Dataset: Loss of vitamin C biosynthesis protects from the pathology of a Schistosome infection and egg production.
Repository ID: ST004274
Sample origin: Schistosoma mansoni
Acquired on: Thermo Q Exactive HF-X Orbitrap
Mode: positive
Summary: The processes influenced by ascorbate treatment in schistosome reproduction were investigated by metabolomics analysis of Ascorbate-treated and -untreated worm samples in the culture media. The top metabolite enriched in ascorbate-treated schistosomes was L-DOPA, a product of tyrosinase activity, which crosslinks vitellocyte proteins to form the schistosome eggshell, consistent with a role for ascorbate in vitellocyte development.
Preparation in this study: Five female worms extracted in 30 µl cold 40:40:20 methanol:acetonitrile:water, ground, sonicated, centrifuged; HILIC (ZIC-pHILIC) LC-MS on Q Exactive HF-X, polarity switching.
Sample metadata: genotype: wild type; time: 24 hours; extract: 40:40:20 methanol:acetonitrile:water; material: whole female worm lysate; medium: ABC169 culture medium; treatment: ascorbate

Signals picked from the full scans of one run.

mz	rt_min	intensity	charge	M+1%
601.332	3.43	2.3e6	1	29
639.289	3.43	5.1e5	-	-
123.116	3.43	4.8e5	-	-
262.179	3.43	4.3e5	-	-
478.320	3.43	3.3e5	-	-
835.602	3.43	3.2e5	-	-
573.301	3.43	3.0e5	-	-
526.312	3.43	2.8e5	-	-
284.321	3.44	1.1e6	-	-
302.195	3.44	1.0e6	-	-
71.082	3.44	6.1e5	-	-
587.353	3.44	5.5e5	-	-
76.074	3.44	4.0e5	-	-
555.291	3.44	3.8e5	-	-
284.294	3.44	2.9e5	-	-
837.617	3.44	1.9e5	-	-
78.956	3.44	1.7e5	-	-
284.241	3.48	9.8e5	-	-
559.322	3.48	5.2e5	-	-
304.401	3.48	3.6e5	-	-
313.272	3.48	2.9e5	-	-
144.927	3.48	2.5e5	-	-
226.180	3.50	3.1e5	-	-
546.398	3.50	1.6e5	-	-
284.338	3.52	2.1e6	-	-
304.308	3.52	1.5e6	-	-
304.203	3.52	5.1e5	-	-
257.302	3.52	3.2e5	-	-
119.114	3.52	1.7e5	-	-
415.352	3.52	1.6e5	-	-
332.341	3.52	1.4e5	-	-
318.299	3.54	6.2e5	1	18
299.313	3.54	5.4e5	-	-
219.133	3.54	1.9e5	-	-
81.045	3.54	1.8e5	-	-
120.092	3.60	4.4e5	-	-
429.088	3.60	1.9e5	-	-
397.414	3.62	5.7e5	-	-
329.149	3.62	1.3e5	-	-
118.063	3.65	1.8e6	-	-
